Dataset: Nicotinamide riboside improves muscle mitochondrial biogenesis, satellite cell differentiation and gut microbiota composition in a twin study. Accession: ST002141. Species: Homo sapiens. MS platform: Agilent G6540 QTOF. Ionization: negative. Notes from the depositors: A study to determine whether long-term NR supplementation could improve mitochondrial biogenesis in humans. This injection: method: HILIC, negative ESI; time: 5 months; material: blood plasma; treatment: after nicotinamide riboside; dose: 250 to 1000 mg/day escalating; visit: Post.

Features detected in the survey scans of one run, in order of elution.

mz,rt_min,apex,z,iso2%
841.001,0.72,1.5e3,-,-
641.001,0.72,1.5e3,-,-
929.000,0.72,1.4e3,-,-
212.980,0.72,1.3e3,-,-
270.983,0.72,1.1e3,-,-
190.929,0.73,1.2e3,-,-
894.991,0.73,1.2e3,-,-
254.990,0.74,1.4e3,-,-
282.999,0.75,1.5e3,-,-
911.002,0.75,1.3e3,-,-
994.999,0.75,1.3e3,-,-
1061.004,0.76,1.1e3,-,-
889.003,0.77,1.4e3,-,-
1029.005,0.77,1.2e3,-,-
1027.006,0.77,1.2e3,-,-
661.001,0.79,1.5e3,-,-
1003.006,0.79,1.3e3,-,-
951.005,0.79,1.2e3,-,-
1037.007,0.79,1.1e3,-,-
913.005,0.81,1.4e3,-,-
943.003,0.81,1.3e3,-,-
925.003,0.81,1.1e3,-,-
787.003,0.82,1.4e3,-,-
979.002,0.83,1.3e3,-,-
1121.010,0.83,1.1e3,-,-
1017.004,0.84,1.1e3,-,-
328.986,0.85,1.4e3,-,-
891.010,0.86,1.3e3,-,-
851.001,0.88,1.4e3,-,-
252.987,0.89,1.1e3,-,-
283.000,0.93,1.1e3,-,-
1097.007,0.93,1.1e3,-,-
1047.006,0.94,1.3e3,-,-
252.991,0.95,1.1e3,-,-
754.999,0.96,1.5e3,-,-
328.991,0.96,1.5e3,-,-
254.989,0.96,1.5e3,-,-
330.999,0.96,1.3e3,-,-
330.983,0.99,1.5e3,-,-
929.002,1.01,1.2e3,-,-
993.004,1.02,1.3e3,-,-
1013.004,1.02,1.2e3,-,-
1085.004,1.02,1.2e3,-,-
706.991,1.04,1.4e3,-,-
1017.015,1.04,1.2e3,-,-
901.005,1.05,1.3e3,-,-
305.002,1.07,1.1e3,-,-
260.999,1.08,1.2e3,-,-
426.987,1.12,1.5e3,-,-
286.988,1.12,1.4e3,-,-
1049.008,1.12,1.1e3,-,-
252.990,1.13,1.1e3,-,-
1035.000,1.14,1.5e3,-,-
270.984,1.14,1.2e3,-,-
1045.001,1.15,1.2e3,-,-
208.985,1.17,1.1e3,-,-
879.011,1.20,1.2e3,-,-
841.002,1.21,1.5e3,-,-
247.001,1.21,1.5e3,-,-
330.985,1.21,1.3e3,-,-
281.004,1.21,1.3e3,-,-
985.006,1.21,1.2e3,-,-
512.990,1.22,1.4e3,-,-
961.001,1.22,1.1e3,-,-
929.003,1.24,1.4e3,-,-
240.987,1.24,1.2e3,-,-
989.004,1.26,1.3e3,-,-
901.011,1.26,1.2e3,-,-
919.004,1.26,1.2e3,-,-
1021.007,1.28,1.2e3,-,-
330.990,1.29,1.4e3,-,-
921.002,1.30,1.2e3,-,-
851.002,1.31,1.4e3,-,-
935.006,1.31,1.1e3,-,-
182.990,1.31,1.1e3,-,-
875.002,1.34,1.4e3,-,-
286.986,1.34,1.3e3,-,-
274.987,1.35,1.5e3,-,-
733.001,1.35,1.4e3,-,-
945.007,1.36,1.1e3,-,-
352.985,1.37,1.4e3,-,-
879.001,1.37,1.3e3,-,-
973.005,1.37,1.2e3,-,-
951.004,1.39,1.2e3,-,-
975.003,1.41,1.2e3,-,-
208.986,1.41,1.1e3,-,-
254.991,1.42,1.4e3,-,-
919.011,1.42,1.1e3,-,-
959.005,1.43,1.3e3,-,-
290.986,1.43,1.2e3,-,-
757.001,1.48,1.5e3,-,-
901.001,1.48,1.3e3,-,-
891.010,1.48,1.1e3,-,-
304.986,1.49,1.5e3,-,-
298.991,1.49,1.3e3,-,-
797.000,1.50,1.3e3,-,-
855.001,1.50,1.3e3,-,-
460.999,1.54,1.3e3,-,-
222.999,1.54,1.2e3,-,-
941.010,1.54,1.2e3,-,-
